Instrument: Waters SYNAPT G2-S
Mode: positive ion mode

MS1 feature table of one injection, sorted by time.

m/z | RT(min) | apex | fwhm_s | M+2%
132.055 | 1.50 | 1.3e2 | 9 | -
194.150 | 1.52 | 2.0e2 | 10 | -
212.238 | 1.53 | 3.2e2 | 8 | -
247.167 | 1.53 | 1.8e2 | 14 | -
658.508 | 1.53 | 1.4e2 | 46 | -
834.245 | 1.55 | 3.5e2 | 5 | -
612.178 | 1.55 | 2.3e2 | 13 | -
436.942 | 1.55 | 1.3e2 | 27 | -
158.012 | 1.57 | 4.5e2 | 11 | -
761.213 | 1.57 | 2.6e2 | 20 | -
258.278 | 1.57 | 1.9e2 | 28 | -
537.164 | 1.57 | 1.5e2 | 18 | -
174.090 | 1.57 | 1.3e2 | 26 | -
318.277 | 1.57 | 1.2e2 | 19 | -
836.232 | 1.59 | 1.4e2 | 6 | -
348.327 | 1.60 | 2.5e2 | 11 | -
693.169 | 1.60 | 2.5e2 | 7 | -
273.163 | 1.60 | 2.1e2 | 9 | -
139.914 | 1.60 | 2.1e2 | 31 | -
257.967 | 1.60 | 1.8e2 | 8 | -
213.112 | 1.60 | 1.7e2 | 30 | -
422.471 | 1.60 | 1.3e2 | 9 | -
687.213 | 1.60 | 1.3e2 | 5 | -
610.176 | 1.62 | 3.8e2 | 19 | -
210.184 | 1.62 | 1.2e2 | 9 | -
182.190 | 1.65 | 4.0e2 | 23 | -
359.239 | 1.65 | 2.8e2 | 37 | -
610.190 | 1.67 | 3.3e2 | 7 | -
800.254 | 1.67 | 2.8e2 | 11 | -
413.265 | 1.67 | 2.1e2 | 8 | -
170.080 | 1.67 | 1.7e2 | 13 | -
547.360 | 1.67 | 1.4e2 | 8 | -
802.243 | 1.68 | 2.1e2 | 14 | -
402.405 | 1.68 | 1.7e2 | 6 | -
348.321 | 1.68 | 1.5e2 | 14 | -
801.249 | 1.70 | 3.1e2 | 15 | -
551.627 | 1.70 | 2.7e2 | 21 | -
149.025 | 1.70 | 1.8e2 | 11 | -
401.217 | 1.70 | 1.5e2 | 15 | -
799.243 | 1.72 | 4.7e2 | 31 | -
230.139 | 1.72 | 4.0e2 | 22 | -
212.236 | 1.72 | 3.5e2 | 12 | -
833.249 | 1.72 | 3.0e2 | 7 | -
132.055 | 1.72 | 1.2e2 | 8 | -
217.105 | 1.73 | 3.1e2 | 6 | -
170.128 | 1.73 | 2.7e2 | 27 | -
703.505 | 1.73 | 1.8e2 | 4 | -
177.113 | 1.73 | 1.6e2 | 8 | -
835.221 | 1.73 | 1.4e2 | 12 | -
693.178 | 1.75 | 3.1e2 | 10 | -
209.171 | 1.75 | 2.6e2 | 12 | -
133.087 | 1.75 | 1.3e2 | 8 | -
335.343 | 1.75 | 1.3e2 | 11 | -
112.112 | 1.75 | 1.2e2 | 27 | -
116.986 | 1.77 | 1.6e2 | 52 | -
414.950 | 1.77 | 1.5e2 | 27 | -
144.031 | 1.77 | 1.4e2 | 22 | -
306.308 | 1.79 | 4.0e2 | 10 | -
257.968 | 1.79 | 2.2e2 | 8 | -
355.068 | 1.79 | 1.7e2 | 14 | -
166.097 | 1.80 | 2.3e2 | 10 | -
281.050 | 1.80 | 1.7e2 | 13 | -
359.243 | 1.80 | 1.7e2 | 7 | -
241.988 | 1.80 | 1.6e2 | 12 | -
125.071 | 1.80 | 1.6e2 | 14 | -
241.275 | 1.80 | 1.5e2 | 7 | -
404.992 | 1.80 | 1.2e2 | 6 | -
800.245 | 1.82 | 4.4e2 | 33 | -
354.284 | 1.82 | 4.2e2 | 9 | -
188.176 | 1.84 | 2.5e2 | 12 | -
536.163 | 1.84 | 2.2e2 | 12 | -
681.481 | 1.84 | 2.0e2 | 6 | -
327.381 | 1.84 | 1.6e2 | 17 | -
423.195 | 1.84 | 1.4e2 | 10 | -
659.977 | 1.84 | 1.3e2 | 8 | -
752.223 | 1.85 | 2.1e2 | 11 | -
335.338 | 1.85 | 1.9e2 | 12 | -
376.355 | 1.85 | 1.6e2 | 16 | -
332.305 | 1.85 | 1.2e2 | 11 | -
111.092 | 1.87 | 4.6e2 | 28 | -
526.430 | 1.87 | 1.9e2 | 18 | -
420.968 | 1.87 | 1.9e2 | 22 | -
753.241 | 1.87 | 1.8e2 | 15 | -
349.328 | 1.87 | 1.8e2 | 7 | -
344.983 | 1.87 | 1.6e2 | 38 | -
100.075 | 1.87 | 1.2e2 | 17 | -
225.196 | 1.89 | 1.5e2 | 8 | -
663.450 | 1.92 | 2.2e2 | 7 | -
180.977 | 1.92 | 2.0e2 | 11 | -
659.479 | 1.92 | 1.7e2 | 27 | -
311.165 | 1.93 | 1.8e2 | 8 | -
133.065 | 1.93 | 1.7e2 | 12 | -
834.235 | 1.95 | 4.3e2 | 13 | -
611.184 | 1.95 | 3.3e2 | 6 | -
779.148 | 1.95 | 1.8e2 | 9 | -
207.124 | 1.97 | 2.1e2 | 16 | -
280.096 | 1.99 | 2.2e2 | 6 | -
615.449 | 1.99 | 1.6e2 | 22 | -
170.131 | 2.00 | 2.3e2 | 6 | -
694.183 | 2.02 | 2.0e2 | 15 | -
103.076 | 2.04 | 2.6e2 | 7 | -
681.993 | 2.04 | 2.0e2 | 7 | -
129.139 | 2.04 | 1.9e2 | 15 | -
835.224 | 2.04 | 1.5e2 | 16 | -
763.214 | 2.04 | 1.2e2 | 15 | -
611.174 | 2.05 | 2.8e2 | 6 | -
348.323 | 2.05 | 1.8e2 | 15 | -
663.455 | 2.05 | 1.3e2 | 9 | -
712.208 | 2.07 | 1.2e2 | 19 | -
550.620 | 2.09 | 3.2e2 | 13 | -
693.172 | 2.09 | 3.0e2 | 22 | -
180.980 | 2.09 | 1.9e2 | 16 | -
230.249 | 2.09 | 1.3e2 | 13 | -
413.266 | 2.11 | 1.5e2 | 11 | -
355.068 | 2.11 | 1.2e2 | 7 | -
753.236 | 2.12 | 2.6e2 | 4 | -
258.278 | 2.12 | 2.3e2 | 11 | -
530.526 | 2.12 | 1.3e2 | 17 | -
799.245 | 2.14 | 4.3e2 | 14 | -
212.235 | 2.14 | 2.7e2 | 21 | -
693.179 | 2.14 | 2.5e2 | 32 | -
551.629 | 2.14 | 2.2e2 | 13 | -
802.247 | 2.14 | 2.0e2 | 29 | -
516.537 | 2.14 | 1.9e2 | 14 | -
241.274 | 2.14 | 1.6e2 | 7 | -
781.149 | 2.14 | 1.5e2 | 10 | -
368.425 | 2.14 | 1.2e2 | 16 | -
834.240 | 2.16 | 4.3e2 | 14 | -
142.035 | 2.16 | 3.3e2 | 27 | -
262.980 | 2.16 | 3.2e2 | 18 | -
233.080 | 2.16 | 1.6e2 | 9 | -
487.500 | 2.19 | 3.6e2 | 8 | -
286.336 | 2.19 | 1.4e2 | 36 | -
488.510 | 2.19 | 1.3e2 | 13 | -
133.063 | 2.20 | 3.8e2 | 22 | -
711.212 | 2.20 | 2.2e2 | 9 | -
195.186 | 2.20 | 1.5e2 | 22 | -
139.122 | 2.20 | 1.3e2 | 8 | -
799.253 | 2.22 | 3.0e2 | 16 | -
231.123 | 2.22 | 1.4e2 | 17 | -
269.302 | 2.24 | 1.7e2 | 8 | -
420.965 | 2.24 | 1.6e2 | 7 | -
232.920 | 2.24 | 1.4e2 | 6 | -
125.071 | 2.24 | 1.3e2 | 11 | -
614.483 | 2.24 | 1.3e2 | 8 | -
763.220 | 2.24 | 1.2e2 | 10 | -
551.633 | 2.25 | 1.9e2 | 5 | -
401.214 | 2.25 | 1.4e2 | 19 | -
610.177 | 2.27 | 4.5e2 | 4 | -
217.104 | 2.27 | 3.5e2 | 10 | -
273.167 | 2.27 | 1.7e2 | 44 | -
399.251 | 2.27 | 1.6e2 | 24 | -
752.221 | 2.29 | 2.3e2 | 9 | -
241.990 | 2.29 | 1.4e2 | 13 | -
169.134 | 2.31 | 2.8e2 | 43 | -
158.014 | 2.31 | 2.5e2 | 8 | -
835.226 | 2.31 | 1.8e2 | 6 | -
230.249 | 2.31 | 1.6e2 | 9 | -
803.238 | 2.31 | 1.5e2 | 14 | -
279.278 | 2.31 | 1.4e2 | 10 | -
705.133 | 2.31 | 1.4e2 | 9 | -
360.953 | 2.31 | 1.2e2 | 17 | -
112.896 | 2.32 | 1.5e2 | 10 | -
801.231 | 2.34 | 2.0e2 | 8 | -
536.163 | 2.34 | 1.9e2 | 6 | -
213.113 | 2.34 | 1.7e2 | 17 | -
706.134 | 2.34 | 1.2e2 | 4 | -
376.358 | 2.37 | 1.8e2 | 6 | -
348.323 | 2.39 | 2.6e2 | 14 | -
181.170 | 2.39 | 2.2e2 | 11 | -
637.461 | 2.39 | 1.2e2 | 15 | -
834.249 | 2.41 | 2.6e2 | 17 | -
326.380 | 2.43 | 1.9e2 | 15 | -
663.455 | 2.43 | 1.5e2 | 17 | -
731.131 | 2.43 | 1.4e2 | 44 | -
174.091 | 2.43 | 1.2e2 | 10 | -
761.222 | 2.45 | 3.0e2 | 9 | -
550.631 | 2.45 | 2.8e2 | 10 | -
271.164 | 2.45 | 1.4e2 | 10 | -
711.208 | 2.47 | 3.4e2 | 16 | -
612.180 | 2.49 | 2.5e2 | 27 | -
800.238 | 2.49 | 2.5e2 | 14 | -
230.140 | 2.49 | 2.3e2 | 32 | -
801.252 | 2.49 | 2.1e2 | 7 | -
179.035 | 2.49 | 1.2e2 | 10 | -
217.105 | 2.51 | 3.8e2 | 4 | -
322.988 | 2.51 | 2.2e2 | 5 | -
570.598 | 2.51 | 1.8e2 | 34 | -
189.112 | 2.51 | 1.7e2 | 22 | -
715.160 | 2.52 | 2.2e2 | 5 | -
429.239 | 2.52 | 1.5e2 | 12 | -
136.939 | 2.52 | 1.2e2 | 7 | -
355.068 | 2.54 | 1.3e2 | 24 | -
199.178 | 2.56 | 1.8e2 | 16 | -
139.915 | 2.56 | 1.6e2 | 13 | -
310.199 | 2.56 | 1.6e2 | 19 | -
645.462 | 2.56 | 1.5e2 | 7 | -
375.209 | 2.57 | 2.4e2 | 8 | -
103.075 | 2.57 | 2.2e2 | 16 | -
242.984 | 2.57 | 1.4e2 | 8 | -
158.153 | 2.57 | 1.3e2 | 10 | -
414.952 | 2.57 | 1.2e2 | 20 | -
693.187 | 2.59 | 1.8e2 | 16 | -
611.182 | 2.61 | 3.4e2 | 27 | -
187.126 | 2.61 | 1.7e2 | 16 | -
368.424 | 2.63 | 2.7e2 | 5 | -
516.540 | 2.63 | 1.8e2 | 17 | -
322.990 | 2.63 | 1.6e2 | 4 | -
144.102 | 2.63 | 1.5e2 | 15 | -
526.431 | 2.63 | 1.4e2 | 23 | -
537.159 | 2.63 | 1.3e2 | 6 | -
214.251 | 2.63 | 1.2e2 | 8 | -
355.286 | 2.63 | 1.2e2 | 34 | -
212.236 | 2.64 | 4.3e2 | 9 | -
335.339 | 2.64 | 2.7e2 | 23 | -
111.091 | 2.64 | 1.4e2 | 17 | -
551.628 | 2.66 | 2.7e2 | 8 | -
731.135 | 2.66 | 1.9e2 | 4 | -
663.453 | 2.66 | 1.5e2 | 14 | -
247.165 | 2.68 | 2.0e2 | 14 | -
711.197 | 2.68 | 1.7e2 | 20 | -
125.072 | 2.68 | 1.4e2 | 6 | -
165.113 | 2.69 | 3.4e2 | 13 | -
280.096 | 2.69 | 2.2e2 | 17 | -
781.142 | 2.69 | 1.6e2 | 19 | -
614.482 | 2.69 | 1.5e2 | 32 | -
550.632 | 2.72 | 3.2e2 | 10 | -
835.242 | 2.72 | 2.1e2 | 28 | -
488.512 | 2.72 | 1.3e2 | 9 | -
550.626 | 2.74 | 4.4e2 | 18 | -
359.239 | 2.74 | 4.2e2 | 13 | -
339.372 | 2.74 | 2.4e2 | 12 | -
286.338 | 2.74 | 1.7e2 | 10 | -
163.969 | 2.74 | 1.4e2 | 9 | -
536.166 | 2.74 | 1.3e2 | 29 | -
800.251 | 2.74 | 1.2e2 | 5 | -
207.123 | 2.76 | 2.5e2 | 14 | -
174.089 | 2.76 | 2.1e2 | 10 | -
393.297 | 2.76 | 1.9e2 | 7 | -
326.376 | 2.77 | 3.7e2 | 23 | -
836.233 | 2.77 | 1.9e2 | 9 | -
125.082 | 2.77 | 1.3e2 | 11 | -
659.476 | 2.79 | 1.8e2 | 11 | -
753.211 | 2.79 | 1.3e2 | 7 | -
149.023 | 2.81 | 2.4e2 | 18 | -
694.182 | 2.81 | 2.4e2 | 9 | -
226.191 | 2.81 | 1.6e2 | 33 | -
332.994 | 2.81 | 1.4e2 | 15 | -
705.121 | 2.81 | 1.4e2 | 5 | -
260.957 | 2.83 | 2.3e2 | 25 | -
247.163 | 2.83 | 2.1e2 | 8 | -
429.239 | 2.83 | 2.0e2 | 19 | -
215.125 | 2.83 | 1.9e2 | 18 | -
100.076 | 2.83 | 1.8e2 | 14 | -
271.167 | 2.83 | 1.8e2 | 12 | -
625.312 | 2.83 | 1.2e2 | 9 | -
126.055 | 2.84 | 3.3e2 | 11 | -
731.131 | 2.84 | 2.0e2 | 6 | -
423.195 | 2.84 | 1.8e2 | 14 | -
144.926 | 2.84 | 1.4e2 | 6 | -
688.201 | 2.84 | 1.2e2 | 16 | -
388.394 | 2.86 | 3.8e2 | 7 | -
126.021 | 2.86 | 3.3e2 | 15 | -
102.968 | 2.86 | 3.2e2 | 34 | -
310.203 | 2.86 | 2.5e2 | 5 | -
187.126 | 2.86 | 1.9e2 | 21 | -
537.162 | 2.86 | 1.4e2 | 9 | -
615.451 | 2.86 | 1.4e2 | 18 | -
715.161 | 2.88 | 2.1e2 | 16 | -
781.275 | 2.88 | 1.6e2 | 19 | -
376.929 | 2.88 | 1.4e2 | 19 | -
139.915 | 2.88 | 1.2e2 | 8 | -
171.149 | 2.89 | 4.5e2 | 18 | -
125.026 | 2.89 | 2.9e2 | 11 | -
173.078 | 2.89 | 2.7e2 | 19 | -
487.511 | 2.89 | 2.5e2 | 4 | -
322.988 | 2.89 | 2.4e2 | 10 | -
780.146 | 2.89 | 2.4e2 | 26 | -
256.976 | 2.89 | 2.1e2 | 5 | -
376.356 | 2.89 | 1.9e2 | 19 | -
612.181 | 2.89 | 1.8e2 | 14 | -
460.479 | 2.89 | 1.4e2 | 19 | -
779.143 | 2.91 | 2.9e2 | 12 | -
346.307 | 2.91 | 2.4e2 | 3 | -
780.246 | 2.91 | 2.3e2 | 14 | -
144.102 | 2.91 | 2.1e2 | 7 | -
207.121 | 2.91 | 1.9e2 | 9 | -
167.154 | 2.91 | 1.8e2 | 17 | -
781.150 | 2.93 | 2.3e2 | 8 | -
275.106 | 2.93 | 1.6e2 | 10 | -
360.958 | 2.95 | 2.4e2 | 7 | -
309.215 | 2.95 | 1.2e2 | 6 | -
194.153 | 2.96 | 4.5e2 | 10 | -
234.179 | 2.96 | 1.6e2 | 8 | -
199.179 | 2.99 | 2.6e2 | 9 | -
209.172 | 2.99 | 2.0e2 | 13 | -
516.538 | 2.99 | 1.9e2 | 15 | -
782.147 | 2.99 | 1.2e2 | 22 | -
280.096 | 3.01 | 1.9e2 | 9 | -
760.235 | 3.01 | 1.5e2 | 10 | -
703.503 | 3.01 | 1.2e2 | 9 | -
360.953 | 3.03 | 2.6e2 | 9 | -
241.988 | 3.03 | 2.2e2 | 26 | -
146.165 | 3.03 | 2.1e2 | 40 | -
116.082 | 3.03 | 2.1e2 | 7 | -
439.171 | 3.03 | 1.9e2 | 50 | -
780.235 | 3.03 | 1.7e2 | 14 | -
413.267 | 3.04 | 2.6e2 | 20 | -
173.079 | 3.04 | 2.5e2 | 21 | -
335.342 | 3.04 | 2.4e2 | 6 | -
551.630 | 3.04 | 2.1e2 | 21 | -
125.071 | 3.04 | 1.7e2 | 9 | -
268.301 | 3.06 | 4.6e2 | 10 | -
496.953 | 3.06 | 1.3e2 | 15 | -
320.294 | 3.06 | 1.3e2 | 9 | -
780.155 | 3.08 | 1.6e2 | 14 | -
731.133 | 3.09 | 1.6e2 | 6 | -
142.035 | 3.11 | 3.8e2 | 52 | -
247.166 | 3.11 | 2.8e2 | 10 | -
272.152 | 3.11 | 2.0e2 | 14 | -
355.367 | 3.11 | 1.2e2 | 7 | -
258.279 | 3.13 | 3.5e2 | 14 | -
180.980 | 3.13 | 2.5e2 | 9 | -
413.262 | 3.13 | 2.0e2 | 19 | -
100.972 | 3.13 | 1.3e2 | 10 | -
344.984 | 3.15 | 3.5e2 | 14 | -
685.188 | 3.15 | 1.6e2 | 5 | -
368.424 | 3.15 | 1.6e2 | 6 | -
376.214 | 3.15 | 1.2e2 | 10 | -
180.978 | 3.16 | 2.5e2 | 41 | -
257.970 | 3.16 | 1.9e2 | 10 | -
570.595 | 3.16 | 1.7e2 | 5 | -
779.150 | 3.18 | 3.5e2 | 19 | -
112.112 | 3.18 | 2.9e2 | 13 | -
116.986 | 3.18 | 2.2e2 | 16 | -
177.113 | 3.18 | 1.8e2 | 8 | -
189.171 | 3.18 | 1.5e2 | 36 | -
715.161 | 3.18 | 1.3e2 | 14 | -
515.530 | 3.20 | 4.1e2 | 9 | -
515.541 | 3.20 | 2.7e2 | 8 | -
166.097 | 3.20 | 2.6e2 | 13 | -
278.954 | 3.20 | 1.7e2 | 31 | -
336.192 | 3.20 | 1.2e2 | 4 | -
693.171 | 3.21 | 3.4e2 | 13 | -
260.956 | 3.21 | 2.4e2 | 12 | -
257.966 | 3.21 | 2.3e2 | 25 | -
326.380 | 3.21 | 2.1e2 | 7 | -
536.164 | 3.21 | 1.8e2 | 8 | -
247.168 | 3.21 | 1.3e2 | 23 | -
348.324 | 3.23 | 4.6e2 | 5 | -
759.229 | 3.23 | 3.4e2 | 9 | -
420.970 | 3.23 | 3.3e2 | 27 | -
359.241 | 3.23 | 2.3e2 | 11 | -
277.105 | 3.23 | 1.5e2 | 7 | -
375.216 | 3.23 | 1.5e2 | 11 | -
731.135 | 3.23 | 1.4e2 | 15 | -
111.091 | 3.23 | 1.3e2 | 8 | -
207.149 | 3.23 | 1.2e2 | 20 | -
610.184 | 3.26 | 3.6e2 | 14 | -
414.951 | 3.26 | 2.6e2 | 26 | -
294.927 | 3.26 | 1.7e2 | 12 | -
496.955 | 3.26 | 1.6e2 | 5 | -
141.004 | 3.26 | 1.5e2 | 17 | -
237.194 | 3.26 | 1.3e2 | 8 | -
158.012 | 3.28 | 3.9e2 | 16 | -
779.142 | 3.28 | 3.0e2 | 7 | -
322.990 | 3.28 | 2.6e2 | 13 | -
711.212 | 3.28 | 2.6e2 | 7 | -
101.009 | 3.28 | 2.4e2 | 15 | -
346.309 | 3.28 | 2.1e2 | 46 | -
242.984 | 3.28 | 1.8e2 | 8 | -
225.008 | 3.28 | 1.7e2 | 14 | -
125.082 | 3.28 | 1.4e2 | 12 | -
214.953 | 3.30 | 3.5e2 | 13 | -
436.942 | 3.30 | 2.5e2 | 23 | -
360.958 | 3.30 | 2.4e2 | 19 | -
167.080 | 3.30 | 1.6e2 | 4 | -
271.199 | 3.30 | 1.3e2 | 13 | -
188.175 | 3.31 | 3.7e2 | 21 | -
359.235 | 3.31 | 1.9e2 | 11 | -
112.896 | 3.31 | 1.7e2 | 21 | -
309.217 | 3.31 | 1.6e2 | 31 | -
335.344 | 3.31 | 1.5e2 | 7 | -
308.215 | 3.31 | 1.5e2 | 13 | -
147.092 | 3.31 | 1.4e2 | 9 | -
170.082 | 3.33 | 3.3e2 | 11 | -
429.242 | 3.33 | 1.6e2 | 8 | -
306.302 | 3.35 | 3.3e2 | 11 | -
129.139 | 3.35 | 2.4e2 | 7 | -
246.132 | 3.35 | 1.6e2 | 13 | -
165.113 | 3.36 | 3.4e2 | 35 | -
166.098 | 3.36 | 2.5e2 | 7 | -
345.085 | 3.36 | 2.3e2 | 7 | -
212.236 | 3.38 | 4.1e2 | 13 | -
241.269 | 3.38 | 3.2e2 | 10 | -
162.112 | 3.38 | 2.2e2 | 7 | -
423.199 | 3.38 | 1.3e2 | 7 | -
275.103 | 3.38 | 1.3e2 | 10 | -
167.117 | 3.40 | 4.4e2 | 8 | -
199.180 | 3.40 | 2.8e2 | 13 | -
